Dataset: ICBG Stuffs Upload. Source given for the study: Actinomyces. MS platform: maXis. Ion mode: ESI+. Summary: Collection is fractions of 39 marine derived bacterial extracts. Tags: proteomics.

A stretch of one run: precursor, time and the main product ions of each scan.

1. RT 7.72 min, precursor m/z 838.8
149.0, 20.9 / 159.0, 60.4 / 226.9, 100.0 / 362.9, 37.8 / 466.8, 23.5 / 515.8, 20.9 / 525.3, 20.9 / 652.6, 22.2 / 777.0, 22.2 / 784.2, 22.2

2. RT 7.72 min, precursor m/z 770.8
122.4, 22.8 / 123.6, 25.6 / 159.0, 50.7 / 200.9, 24.2 / 226.9, 100.0 / 289.1, 24.7 / 553.1, 35.2 / 575.4, 23.7 / 633.4, 26.9 / 755.1, 25.1

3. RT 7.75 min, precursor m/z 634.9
81.6, 26.8 / 159.0, 55.3 / 159.1, 27.9 / 194.1, 28.5 / 227.0, 100.0 / 237.1, 31.8 / 277.1, 29.6 / 514.3, 28.5 / 598.4, 55.3 / 598.9, 31.3

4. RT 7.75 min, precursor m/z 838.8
121.2, 39.6 / 159.0, 30.5 / 227.0, 100.0 / 229.2, 29.9 / 249.2, 29.9 / 310.2, 31.1 / 362.9, 59.9 / 394.9, 32.2 / 499.0, 35.0 / 583.1, 37.3

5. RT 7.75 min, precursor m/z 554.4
111.4, 11.9 / 123.0, 14.0 / 196.1, 11.6 / 198.1, 12.9 / 307.2, 13.7 / 364.1, 12.7 / 420.2, 11.9 / 552.3, 13.5 / 554.4, 100.0 / 554.5, 17.2

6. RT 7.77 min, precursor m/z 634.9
137.9, 33.0 / 146.1, 33.5 / 159.0, 91.9 / 227.0, 100.0 / 295.2, 32.4 / 343.2, 29.5 / 429.2, 33.5 / 556.5, 33.5 / 563.4, 33.0 / 604.0, 33.5

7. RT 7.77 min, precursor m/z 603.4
86.3, 19.7 / 229.2, 18.2 / 257.1, 18.6 / 292.9, 20.4 / 373.3, 19.3 / 440.1, 19.0 / 577.7, 26.0 / 600.7, 49.1 / 603.3, 20.1 / 603.4, 100.0

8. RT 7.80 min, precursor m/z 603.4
91.0, 23.8 / 109.1, 22.9 / 113.6, 26.0 / 235.1, 19.8 / 288.9, 18.9 / 331.2, 21.6 / 348.2, 23.4 / 419.2, 21.1 / 464.1, 20.7 / 603.4, 100.0

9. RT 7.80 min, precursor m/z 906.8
203.7, 28.7 / 219.1, 31.6 / 226.9, 100.0 / 229.0, 32.2 / 387.2, 28.7 / 430.9, 39.2 / 443.3, 30.4 / 729.1, 29.2 / 768.4, 28.1 / 903.1, 29.8

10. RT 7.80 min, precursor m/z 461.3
96.2, 73.6 / 127.0, 50.5 / 145.1, 50.5 / 156.7, 50.5 / 207.1, 49.4 / 313.1, 57.1 / 315.2, 56.1 / 348.3, 50.5 / 387.2, 51.7 / 461.3, 100.0

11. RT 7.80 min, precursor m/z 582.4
118.1, 30.6 / 123.1, 28.9 / 135.1, 27.2 / 217.2, 26.1 / 326.1, 27.2 / 420.2, 32.8 / 445.2, 100.0 / 448.2, 48.9 / 449.2, 52.8 / 525.3, 30.6

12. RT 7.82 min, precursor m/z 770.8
70.8, 33.1 / 71.0, 32.0 / 103.3, 39.5 / 159.0, 48.8 / 227.0, 100.0 / 294.9, 31.4 / 297.2, 29.7 / 362.9, 43.0 / 451.4, 29.1 / 732.9, 32.6

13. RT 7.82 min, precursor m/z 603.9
87.0, 37.6 / 115.1, 28.9 / 229.2, 33.6 / 263.1, 32.2 / 295.2, 28.9 / 313.1, 31.5 / 356.9, 28.9 / 568.4, 29.5 / 602.4, 31.5 / 603.9, 100.0

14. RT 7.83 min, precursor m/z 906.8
79.8, 13.6 / 135.0, 16.9 / 159.0, 35.8 / 175.0, 18.1 / 177.1, 14.9 / 226.9, 100.0 / 362.9, 31.2 / 430.9, 12.8 / 607.3, 16.4 / 650.8, 15.6

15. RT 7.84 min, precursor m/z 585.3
173.1, 35.2 / 197.1, 17.9 / 198.1, 16.1 / 325.1, 24.5 / 326.1, 21.2 / 448.2, 83.3 / 449.2, 100.0 / 450.2, 41.2 / 451.2, 22.4 / 583.4, 15.8

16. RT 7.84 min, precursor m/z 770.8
159.0, 58.4 / 219.5, 32.3 / 223.2, 29.2 / 226.9, 100.0 / 228.0, 34.8 / 237.6, 36.6 / 328.2, 29.8 / 355.2, 32.9 / 366.9, 29.8 / 770.5, 37.3

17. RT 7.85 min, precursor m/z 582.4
145.1, 27.7 / 164.1, 26.8 / 167.1, 22.6 / 204.8, 22.6 / 313.1, 22.6 / 325.1, 31.5 / 445.2, 35.3 / 446.2, 26.0 / 448.2, 37.5 / 449.2, 100.0

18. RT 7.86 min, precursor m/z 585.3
98.6, 26.6 / 256.1, 23.2 / 326.1, 36.1 / 419.7, 24.9 / 445.3, 44.8 / 446.3, 29.5 / 448.2, 41.9 / 449.2, 100.0 / 450.2, 40.3 / 585.6, 29.1

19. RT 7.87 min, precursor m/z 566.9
137.1, 34.4 / 159.0, 84.8 / 162.9, 47.7 / 196.1, 47.0 / 197.1, 86.8 / 198.1, 33.1 / 198.1, 39.7 / 226.9, 100.0 / 282.3, 32.4 / 431.2, 41.7

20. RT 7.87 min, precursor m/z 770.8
123.1, 21.9 / 159.0, 27.3 / 175.1, 22.3 / 227.0, 100.0 / 362.9, 46.9 / 381.2, 21.9 / 404.2, 21.5 / 430.9, 31.5 / 653.1, 24.6 / 715.1, 21.9

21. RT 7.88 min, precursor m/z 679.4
95.4, 43.4 / 126.8, 53.3 / 135.0, 100.0 / 201.0, 41.8 / 297.3, 43.4 / 329.3, 47.5 / 334.5, 44.3 / 414.2, 43.4 / 679.4, 44.3 / 679.5, 42.6

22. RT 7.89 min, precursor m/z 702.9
91.1, 22.1 / 128.1, 28.1 / 159.0, 23.2 / 197.1, 37.3 / 209.1, 37.6 / 226.9, 100.0 / 489.4, 21.7 / 547.4, 22.4 / 659.3, 44.1 / 701.0, 22.4

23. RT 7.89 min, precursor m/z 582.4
71.2, 18.1 / 138.0, 17.8 / 175.2, 20.6 / 326.1, 22.3 / 445.2, 33.1 / 448.2, 38.0 / 449.2, 100.0 / 449.3, 20.6 / 450.2, 34.2 / 580.3, 20.2

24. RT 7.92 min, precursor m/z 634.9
147.1, 28.8 / 159.0, 24.5 / 163.0, 24.7 / 227.0, 46.2 / 337.0, 56.4 / 393.1, 46.5 / 525.2, 65.5 / 526.2, 23.9 / 581.2, 100.0 / 582.2, 38.1

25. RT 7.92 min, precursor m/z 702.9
159.0, 3.4 / 227.0, 11.4 / 659.3, 100.0 / 659.4, 11.2 / 660.3, 44.7 / 661.3, 9.5 / 662.3, 3.3 / 677.3, 4.4

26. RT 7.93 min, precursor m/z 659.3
159.0, 1.5 / 184.9, 1.6 / 221.1, 1.7 / 227.0, 1.6 / 391.2, 3.7 / 537.3, 1.9 / 612.9, 1.8 / 659.0, 2.7 / 659.3, 100.0 / 659.5, 2.1

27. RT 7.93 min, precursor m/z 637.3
147.1, 34.3 / 163.0, 21.4 / 337.0, 66.0 / 338.0, 23.0 / 393.1, 62.6 / 469.1, 15.0 / 525.2, 75.6 / 581.2, 100.0 / 582.2, 45.8 / 637.3, 20.4

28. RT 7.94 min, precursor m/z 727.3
591.0, 6.9 / 649.0, 6.5 / 659.2, 8.1 / 659.3, 100.0 / 659.4, 6.9 / 660.3, 34.6 / 660.4, 6.5 / 661.3, 11.5 / 685.4, 7.5 / 727.5, 8.3

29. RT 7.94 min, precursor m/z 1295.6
138.1, 5.6 / 226.9, 8.5 / 538.2, 6.0 / 553.6, 5.9 / 659.3, 100.0 / 660.3, 41.8 / 661.3, 15.4 / 662.3, 6.0 / 674.0, 6.9 / 1051.5, 5.8

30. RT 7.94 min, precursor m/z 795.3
125.3, 19.0 / 321.2, 16.0 / 352.9, 17.2 / 397.1, 16.0 / 614.4, 16.9 / 659.3, 100.0 / 660.3, 54.9 / 661.3, 31.6 / 696.1, 17.8 / 727.3, 19.6

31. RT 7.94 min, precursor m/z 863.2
147.5, 19.0 / 159.0, 34.0 / 226.9, 27.5 / 263.1, 18.0 / 273.6, 19.7 / 574.3, 19.7 / 659.3, 100.0 / 660.3, 31.3 / 672.0, 19.7 / 812.0, 20.4

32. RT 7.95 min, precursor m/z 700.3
159.0, 5.6 / 227.0, 11.1 / 325.3, 3.6 / 391.2, 6.0 / 659.3, 100.0 / 660.3, 57.6 / 661.3, 10.5 / 662.3, 3.6 / 677.3, 8.1

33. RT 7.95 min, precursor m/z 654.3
151.0, 50.4 / 177.1, 51.3 / 316.9, 49.6 / 337.0, 100.0 / 393.1, 65.2 / 520.3, 46.9 / 525.2, 73.0 / 581.2, 79.2 / 582.3, 48.7 / 637.3, 61.7

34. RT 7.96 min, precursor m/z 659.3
137.1, 9.6 / 159.0, 11.4 / 197.1, 9.4 / 399.3, 9.0 / 462.3, 9.2 / 555.7, 9.6 / 624.2, 9.4 / 632.3, 9.7 / 659.3, 100.0 / 659.4, 9.7

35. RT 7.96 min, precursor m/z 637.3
159.0, 37.3 / 239.0, 28.9 / 337.0, 78.7 / 393.1, 58.5 / 470.1, 28.1 / 525.2, 48.7 / 526.2, 35.7 / 581.2, 100.0 / 581.3, 30.0 / 582.3, 37.3

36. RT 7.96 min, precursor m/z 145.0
104.0, 49.5 / 106.0, 44.4 / 107.7, 32.3 / 122.0, 100.0 / 122.0, 16.2 / 124.0, 47.5 / 124.0, 30.3 / 131.1, 34.4 / 132.0, 48.5

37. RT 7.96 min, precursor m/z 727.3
223.1, 17.2 / 335.2, 16.5 / 371.1, 17.5 / 403.2, 16.8 / 619.7, 23.8 / 647.8, 17.5 / 659.3, 100.0 / 685.4, 22.4 / 711.4, 17.2 / 725.5, 16.8

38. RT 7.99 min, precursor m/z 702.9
91.0, 10.3 / 159.0, 15.0 / 213.1, 10.0 / 227.0, 100.0 / 362.9, 14.4 / 659.3, 19.2 / 659.3, 14.8 / 660.3, 10.1 / 700.6, 14.4 / 702.8, 11.5

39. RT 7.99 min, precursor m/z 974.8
153.0, 27.2 / 226.9, 71.7 / 244.9, 27.2 / 294.9, 45.7 / 362.9, 35.3 / 366.9, 28.3 / 407.3, 27.2 / 430.9, 100.0 / 498.9, 39.1 / 971.7, 27.2

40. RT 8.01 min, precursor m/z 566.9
56.6, 25.2 / 60.5, 24.8 / 74.0, 23.1 / 147.1, 24.0 / 159.0, 100.0 / 197.1, 40.7 / 226.9, 92.9 / 431.2, 61.8 / 532.4, 23.5 / 532.9, 24.0

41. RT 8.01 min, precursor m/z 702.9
159.0, 66.8 / 226.9, 100.0 / 430.9, 44.8 / 532.4, 38.1 / 590.4, 34.8 / 659.3, 40.3 / 679.9, 34.8 / 682.2, 35.9 / 699.6, 39.2 / 700.5, 34.8

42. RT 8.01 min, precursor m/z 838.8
159.0, 28.7 / 227.0, 100.0 / 362.9, 32.4 / 363.9, 18.5 / 430.9, 19.8 / 431.9, 17.0 / 458.8, 18.5 / 704.9, 18.5 / 719.4, 21.3 / 828.0, 17.3

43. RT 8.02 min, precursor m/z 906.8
67.3, 18.4 / 159.0, 45.6 / 226.9, 100.0 / 227.0, 28.9 / 273.2, 19.0 / 362.9, 36.1 / 405.3, 16.4 / 430.9, 38.0 / 569.1, 16.7 / 864.8, 19.0

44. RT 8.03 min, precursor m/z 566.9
159.0, 100.0 / 196.1, 36.0 / 197.1, 83.5 / 227.0, 61.0 / 235.1, 38.4 / 287.2, 31.1 / 301.2, 43.9 / 431.2, 49.4 / 532.4, 31.1 / 566.5, 31.1

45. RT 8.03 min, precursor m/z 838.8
56.1, 16.4 / 146.5, 18.4 / 159.0, 48.3 / 226.9, 100.0 / 252.9, 20.4 / 294.9, 24.4 / 362.9, 65.5 / 430.9, 19.0 / 711.8, 17.5 / 764.9, 16.1

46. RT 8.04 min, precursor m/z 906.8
123.6, 23.1 / 159.0, 29.3 / 227.0, 100.0 / 291.2, 23.1 / 362.9, 41.3 / 363.2, 23.1 / 363.9, 24.4 / 430.9, 56.9 / 771.4, 28.4 / 903.7, 22.2

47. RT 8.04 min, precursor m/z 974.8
159.0, 31.2 / 226.9, 100.0 / 303.0, 24.2 / 362.9, 25.0 / 382.2, 23.8 / 430.9, 28.7 / 498.9, 29.1 / 499.9, 22.9 / 578.2, 24.2 / 682.3, 24.6

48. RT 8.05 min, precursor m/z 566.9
155.1, 24.2 / 156.2, 22.5 / 159.0, 77.1 / 165.1, 22.0 / 197.1, 31.3 / 198.1, 22.0 / 226.9, 100.0 / 431.2, 51.6 / 564.9, 28.6 / 565.3, 23.4

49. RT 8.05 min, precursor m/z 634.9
119.8, 30.9 / 159.0, 76.5 / 161.0, 24.0 / 176.1, 22.1 / 227.0, 100.0 / 331.2, 25.3 / 499.5, 24.9 / 569.4, 26.3 / 570.6, 25.8 / 610.8, 23.5

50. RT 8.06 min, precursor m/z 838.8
55.0, 15.0 / 89.2, 16.7 / 159.0, 48.1 / 164.6, 15.0 / 227.0, 100.0 / 294.9, 17.8 / 305.1, 14.2 / 362.9, 14.5 / 440.8, 15.3 / 578.6, 15.6

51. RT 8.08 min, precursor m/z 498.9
86.3, 26.5 / 130.3, 26.0 / 144.0, 27.6 / 159.0, 100.0 / 225.1, 29.8 / 226.9, 48.1 / 251.1, 28.7 / 298.9, 29.3 / 380.0, 25.4 / 496.3, 28.7

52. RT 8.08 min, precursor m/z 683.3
425.1, 41.0 / 483.2, 33.1 / 529.2, 43.5 / 529.3, 29.3 / 530.2, 34.1 / 531.2, 26.2 / 547.2, 100.0 / 548.2, 24.8 / 643.3, 23.8 / 683.6, 22.1

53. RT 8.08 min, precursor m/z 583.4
82.5, 34.7 / 121.1, 37.6 / 159.0, 40.0 / 445.2, 57.7 / 448.5, 35.9 / 554.4, 36.5 / 558.4, 36.5 / 581.4, 35.3 / 581.7, 34.7 / 583.4, 100.0

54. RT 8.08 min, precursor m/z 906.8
55.9, 18.5 / 159.0, 29.2 / 187.3, 20.8 / 227.0, 100.0 / 227.0, 17.5 / 362.9, 23.4 / 430.9, 74.4 / 489.3, 17.5 / 638.4, 17.2 / 648.7, 18.5

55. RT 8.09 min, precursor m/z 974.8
159.0, 48.8 / 227.0, 100.0 / 227.0, 39.4 / 294.9, 20.9 / 329.3, 22.1 / 362.9, 57.4 / 430.9, 34.4 / 431.3, 20.9 / 748.8, 20.1 / 842.8, 21.3

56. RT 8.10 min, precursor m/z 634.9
133.1, 18.4 / 159.0, 35.1 / 199.0, 18.1 / 227.0, 100.0 / 236.2, 17.7 / 247.1, 20.7 / 321.0, 17.7 / 485.4, 19.9 / 586.7, 20.7 / 598.9, 18.4

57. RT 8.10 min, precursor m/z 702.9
77.7, 26.4 / 159.0, 56.1 / 227.0, 100.0 / 270.9, 21.3 / 322.6, 23.0 / 541.2, 20.1 / 568.2, 44.8 / 610.3, 21.3 / 670.4, 20.9 / 701.0, 30.1

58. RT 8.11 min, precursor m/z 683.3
227.0, 49.3 / 426.1, 50.0 / 442.8, 45.9 / 529.2, 100.0 / 530.2, 54.1 / 547.2, 52.1 / 548.2, 82.4 / 549.2, 41.9 / 677.7, 45.9 / 681.5, 41.9

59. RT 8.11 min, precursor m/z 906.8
66.1, 25.0 / 130.4, 28.5 / 159.0, 25.5 / 180.0, 23.5 / 222.9, 23.0 / 227.0, 100.0 / 228.0, 25.0 / 252.9, 24.5 / 430.9, 41.0 / 494.3, 26.5

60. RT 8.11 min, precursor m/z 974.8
226.9, 100.0 / 237.1, 21.9 / 335.3, 20.3 / 336.2, 20.3 / 362.9, 55.4 / 380.1, 20.7 / 430.9, 63.2 / 431.9, 25.6 / 509.3, 23.1 / 900.5, 23.6
